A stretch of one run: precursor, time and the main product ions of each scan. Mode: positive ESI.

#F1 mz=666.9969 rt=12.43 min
168.070/10
201.119/11
221.135/8
226.120/11
256.908/10
313.143/8
342.154/8
343.170/8
404.194/8
456.981/8
477.986/18
522.021/8
528.927/8
540.002/10
602.023/12
622.028/100
623.029/21
649.478/8

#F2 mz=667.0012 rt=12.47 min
212.110/8
233.159/7
255.076/8
303.105/7
334.953/8
352.888/7
352.937/8
371.085/7
449.538/7
455.487/7
462.830/8
477.983/7
539.996/16
602.030/11
619.266/7
622.028/100
623.032/13
634.970/8

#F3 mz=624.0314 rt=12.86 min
393.969/3
413.974/2
455.985/3
475.991/3
477.987/5
540.005/13
558.015/4
622.029/100
624.031/2

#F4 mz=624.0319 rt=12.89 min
393.969/3
413.976/2
455.986/3
475.991/3
477.989/4
540.005/12
558.015/4
622.029/100
624.031/2

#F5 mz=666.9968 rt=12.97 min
186.970/3
281.045/3
325.156/3
331.944/5
353.962/3
387.244/3
399.222/3
449.799/3
457.011/3
477.994/3
540.003/9
558.017/4
602.023/13
622.027/100
622.173/3
623.029/10
628.994/4
656.976/3

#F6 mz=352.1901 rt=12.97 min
110.070/17
125.996/21
174.976/15
183.007/15
185.005/15
208.997/17
227.008/16
254.045/21
255.772/19
263.045/15
267.077/100
281.060/20
285.092/30
286.092/38
288.840/16
311.069/32
313.105/15
329.079/33

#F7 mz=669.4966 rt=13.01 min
178.992/5
202.976/5
204.983/6
287.942/5
328.869/5
413.971/5
414.983/5
457.980/9
477.987/8
496.002/5
539.994/20
582.014/11
602.025/12
615.128/5
622.026/100
622.156/8
623.027/18
624.032/7

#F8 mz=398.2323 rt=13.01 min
113.963/14
115.959/100
133.971/24
134.967/7
204.971/8
227.925/8
229.920/9
246.918/8
247.930/15
254.927/9
287.947/7
290.929/10
307.979/7
316.984/12
332.003/7
352.943/7
373.962/11
393.970/7

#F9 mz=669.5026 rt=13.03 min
256.099/7
272.058/7
333.965/7
413.979/15
455.966/7
475.994/8
477.976/8
481.906/7
528.629/7
540.004/24
602.021/10
622.025/100
622.122/8
623.027/32
624.018/10
624.027/8
624.049/7
667.493/8

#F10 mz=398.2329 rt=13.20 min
113.963/10
115.959/100
116.963/10
131.972/11
133.969/30
229.921/10
244.925/11
268.926/10
271.934/10
290.922/10
292.923/10
295.976/10
329.957/17
336.995/10
353.958/11
355.954/14
371.971/11
373.959/18

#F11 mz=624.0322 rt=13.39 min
393.969/3
455.986/3
475.992/3
477.987/5
540.005/11
558.016/4
622.029/100
624.032/2

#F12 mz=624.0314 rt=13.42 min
393.970/3
455.986/3
475.992/3
477.988/4
540.004/12
558.015/4
622.029/100
624.032/2

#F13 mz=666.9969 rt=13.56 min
173.051/10
186.118/9
187.114/10
195.088/10
229.152/9
234.128/9
243.053/9
263.001/10
266.127/9
286.076/9
287.126/10
331.966/12
341.228/9
377.102/12
475.826/10
589.166/9
622.027/100
623.027/11

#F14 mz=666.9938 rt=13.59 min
112.052/13
127.083/15
164.933/12
166.125/11
325.988/15
328.700/12
359.216/13
368.116/11
374.217/14
472.091/11
477.987/14
491.144/13
540.052/12
571.797/12
622.029/100
622.213/15
622.307/14
623.029/24

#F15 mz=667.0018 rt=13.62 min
112.086/10
116.075/9
155.123/9
169.170/9
170.094/10
252.129/9
311.138/9
329.122/13
391.948/9
401.219/9
427.043/11
463.532/9
473.842/9
540.008/14
543.902/11
602.333/9
622.027/100
623.033/13

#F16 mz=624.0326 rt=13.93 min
393.969/4
455.986/2
475.992/3
477.989/6
540.005/12
558.016/3
622.029/100
624.032/2

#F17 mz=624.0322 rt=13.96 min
331.952/2
393.969/4
455.986/3
475.993/3
477.988/5
540.005/12
558.015/4
622.029/100
624.033/2

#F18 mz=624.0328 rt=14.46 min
393.969/3
455.985/3
475.993/3
477.988/5
540.005/12
558.016/4
622.029/100
624.032/3

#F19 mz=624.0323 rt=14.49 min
331.952/2
393.970/4
413.975/2
455.985/3
475.992/3
477.988/5
540.004/12
558.015/4
622.029/100
624.033/3

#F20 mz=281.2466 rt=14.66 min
91.054/6
93.106/6
95.084/9
107.085/9
112.122/5
121.030/7
135.115/18
136.121/6
149.023/100
149.051/5
150.025/12
159.119/5
161.126/7
172.090/6
200.863/5
221.100/8
249.134/6
263.242/5

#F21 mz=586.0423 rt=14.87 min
127.990/11
186.956/15
285.221/15
301.128/22
301.219/11
303.226/11
351.956/21
355.192/12
394.966/17
394.990/14
413.975/19
443.338/11
455.985/18
475.991/16
495.995/14
558.014/100
559.020/29
586.046/32

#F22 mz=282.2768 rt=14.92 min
121.105/100
125.099/64
129.069/72
133.101/89
141.069/76
143.085/78
147.116/63
149.022/71
149.130/60
150.029/71
157.097/67
167.086/57
181.098/57
183.116/75
187.109/55
197.130/64
201.123/80
267.213/99

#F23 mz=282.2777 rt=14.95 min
82.905/45
97.100/45
105.068/64
107.088/41
119.084/52
121.099/87
134.096/56
135.117/100
143.085/59
150.024/51
151.035/45
169.100/47
197.134/95
199.154/66
221.224/42
229.158/77
240.106/56
244.241/45

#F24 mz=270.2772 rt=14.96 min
107.085/51
119.088/31
145.102/49
147.126/32
157.102/32
160.095/33
163.111/32
169.096/43
171.114/44
183.117/44
185.134/38
188.117/100
203.138/41
213.171/32
229.189/45
255.214/36
258.198/65
270.278/49

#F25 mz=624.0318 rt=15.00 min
393.969/3
415.971/2
455.987/3
475.991/3
477.988/5
540.004/11
558.014/4
622.028/100
624.028/3

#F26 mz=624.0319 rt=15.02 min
393.970/3
413.977/2
415.972/2
455.986/3
475.992/3
477.988/5
540.005/12
558.015/5
622.029/100
624.031/2

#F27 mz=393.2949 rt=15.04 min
121.033/5
128.060/4
134.097/5
142.872/4
149.023/100
150.025/19
161.099/5
161.135/4
167.032/7
186.123/5
187.041/4
189.132/4
191.108/5
206.117/9
281.216/4
317.212/5
379.259/4
393.295/12

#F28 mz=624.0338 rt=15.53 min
331.953/3
351.959/2
393.970/3
413.976/3
415.971/3
455.988/3
475.992/3
477.989/7
540.006/12
558.016/5
622.029/100
624.030/2

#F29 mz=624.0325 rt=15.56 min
393.969/3
413.975/3
455.985/3
475.993/4
477.987/6
540.005/14
558.016/5
622.029/100
624.033/3

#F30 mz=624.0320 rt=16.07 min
393.970/3
415.971/2
455.986/3
475.993/3
477.988/5
540.005/12
558.015/4
622.029/100

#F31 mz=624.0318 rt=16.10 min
393.969/4
413.976/2
455.987/3
475.993/2
477.987/5
540.005/11
558.014/4
622.029/100
624.032/3

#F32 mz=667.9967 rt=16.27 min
152.144/10
216.077/10
232.931/10
253.096/11
264.104/10
307.151/11
338.184/11
378.992/10
450.099/11
457.024/10
485.478/12
514.264/10
539.998/24
547.018/11
558.018/14
602.014/16
622.028/100
623.031/18

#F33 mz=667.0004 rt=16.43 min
136.061/7
167.131/7
169.128/7
170.966/8
247.149/8
282.153/7
349.681/8
412.889/7
451.869/7
465.194/7
481.183/8
493.169/7
497.287/7
602.035/13
615.700/8
622.027/100
623.034/23
623.493/8

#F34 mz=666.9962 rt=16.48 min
255.102/8
297.834/8
333.975/8
341.252/11
359.035/8
393.970/8
415.979/10
421.116/8
421.243/9
477.988/11
503.898/8
539.994/11
540.279/11
575.782/8
602.015/11
622.024/100
623.023/20
624.037/12

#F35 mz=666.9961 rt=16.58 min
125.137/8
156.070/7
211.145/8
225.042/8
270.979/8
305.165/9
379.073/7
455.987/11
473.107/7
540.012/11
558.016/12
558.086/8
601.994/11
621.162/8
622.030/100
623.030/22
633.224/7
646.366/7

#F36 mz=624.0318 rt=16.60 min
393.970/3
413.976/2
455.986/3
475.991/3
477.988/5
540.005/12
558.015/5
622.029/100
624.033/2

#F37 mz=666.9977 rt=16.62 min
135.114/7
195.113/6
213.955/6
249.127/7
301.913/6
338.656/8
364.176/6
385.384/7
457.360/7
475.986/8
477.986/9
518.031/8
533.022/6
539.993/12
560.738/7
602.021/7
622.023/100
623.037/20

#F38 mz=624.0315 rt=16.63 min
393.970/3
413.976/2
415.971/2
455.988/2
475.991/3
477.988/4
540.004/11
558.015/4
622.029/100
624.029/2

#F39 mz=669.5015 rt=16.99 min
165.000/5
328.819/6
393.965/7
413.996/6
415.973/7
456.977/5
457.033/6
474.911/6
475.989/9
477.982/9
508.739/6
540.003/16
541.000/11
602.020/12
622.027/100
622.147/8
623.027/15
624.037/7

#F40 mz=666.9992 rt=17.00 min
105.035/3
229.926/4
236.085/4
311.973/3
333.961/5
353.961/6
361.204/4
393.963/6
403.056/3
455.982/3
510.992/4
540.008/11
602.015/7
605.010/4
619.786/5
622.027/100
623.033/26
638.476/3

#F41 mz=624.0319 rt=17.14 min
393.969/3
455.986/2
475.991/3
477.987/5
540.005/12
558.015/4
622.029/100
624.033/2

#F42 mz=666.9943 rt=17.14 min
129.106/6
185.099/6
237.952/7
331.191/6
341.078/5
441.111/5
455.975/9
471.055/6
475.995/7
477.998/6
504.846/6
523.906/6
540.005/12
558.010/6
622.029/100
623.032/27
623.369/6
625.669/5

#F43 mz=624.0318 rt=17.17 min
393.969/3
455.986/2
475.992/2
477.987/4
540.004/11
558.014/4
622.029/100
624.033/2

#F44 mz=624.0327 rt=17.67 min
393.970/3
455.985/2
475.991/3
477.988/5
540.005/11
558.015/4
622.029/100
624.030/3

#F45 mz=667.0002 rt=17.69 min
116.073/18
129.101/15
147.114/18
173.096/15
184.149/14
244.128/14
261.067/18
276.982/14
280.083/15
290.935/16
370.194/14
455.988/16
457.900/17
459.194/14
540.017/19
543.792/14
622.028/100
623.028/47

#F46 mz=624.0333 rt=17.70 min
393.970/3
455.986/3
475.993/3
477.989/5
540.005/12
558.014/4
622.029/100
624.032/2

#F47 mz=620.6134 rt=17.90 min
247.931/5
269.936/6
289.940/7
291.937/5
331.952/14
351.959/11
373.964/7
393.970/24
413.975/14
415.971/14
455.986/16
457.982/5
475.993/21
477.988/44
478.990/6
540.005/100
541.009/11
558.015/30

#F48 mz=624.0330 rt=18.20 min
393.969/3
455.987/2
475.993/2
477.988/5
540.005/12
558.014/5
622.028/100
624.032/2

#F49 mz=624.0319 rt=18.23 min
393.969/4
413.975/2
415.970/2
455.986/3
475.992/3
477.988/5
540.005/13
558.014/4
622.029/100
624.032/2

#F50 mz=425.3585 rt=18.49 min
185.008/8
243.162/7
253.245/8
266.075/9
298.254/8
305.217/9
324.322/9
341.956/8
342.236/7
357.309/8
367.320/9
381.252/7
387.237/9
389.242/12
395.139/9
419.165/7
423.228/7
425.359/100

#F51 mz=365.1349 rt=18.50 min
105.038/10
147.123/11
149.022/9
149.134/11
155.081/9
159.089/9
163.078/13
183.031/9
183.182/15
201.165/9
216.151/9
243.093/15
254.217/10
282.190/9
303.222/9
317.245/9
325.209/9
365.133/100

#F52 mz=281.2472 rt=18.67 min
105.069/12
107.088/11
109.101/12
115.056/18
119.084/10
121.028/26
131.087/10
135.120/15
149.023/100
149.130/22
150.027/19
173.135/11
195.120/16
208.128/12
211.142/10
226.147/10
247.243/11
252.158/12

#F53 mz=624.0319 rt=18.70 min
393.969/3
455.986/2
475.993/3
477.987/5
540.004/11
558.015/4
622.028/100
624.031/3

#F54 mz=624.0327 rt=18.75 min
393.968/2
455.987/2
475.991/2
477.988/4
540.004/12
558.014/3
622.028/100

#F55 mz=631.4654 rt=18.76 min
207.100/7
231.118/6
287.243/7
296.891/7
302.144/6
303.237/10
305.237/6
321.244/13
327.226/100
328.234/10
329.243/11
331.243/7
335.261/8
337.150/6
337.238/12
351.249/11
365.198/7
430.165/6

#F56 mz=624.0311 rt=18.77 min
393.969/2
455.985/2
475.990/3
477.987/4
540.004/11
558.014/3
622.028/100

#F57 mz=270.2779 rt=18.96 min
117.071/29
121.063/23
129.067/31
131.087/24
135.081/23
145.103/26
153.072/43
157.099/23
161.096/37
171.079/39
171.117/40
189.125/31
199.148/53
201.165/53
203.140/43
245.187/40
258.197/100
270.279/95

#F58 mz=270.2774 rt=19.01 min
97.064/51
105.069/41
111.079/33
121.064/35
123.080/35
135.081/49
145.104/35
149.092/29
163.112/35
173.096/33
187.152/34
188.116/46
194.126/25
201.163/67
215.142/28
255.203/26
258.198/100
270.279/65

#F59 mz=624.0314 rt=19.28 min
393.970/4
413.976/3
415.972/3
455.986/3
475.991/3
477.988/5
540.005/14
541.005/2
558.015/5
622.030/100
624.035/3

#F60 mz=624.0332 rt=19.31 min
331.954/2
393.969/5
413.976/2
415.972/3
455.988/3
475.992/3
477.988/5
540.006/13
541.008/2
558.016/4
622.029/100
624.033/2

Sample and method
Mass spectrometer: maXis
Run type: blank
Data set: Cave Bacteria Metabolic Profiling
Tags: Cave Bacteria
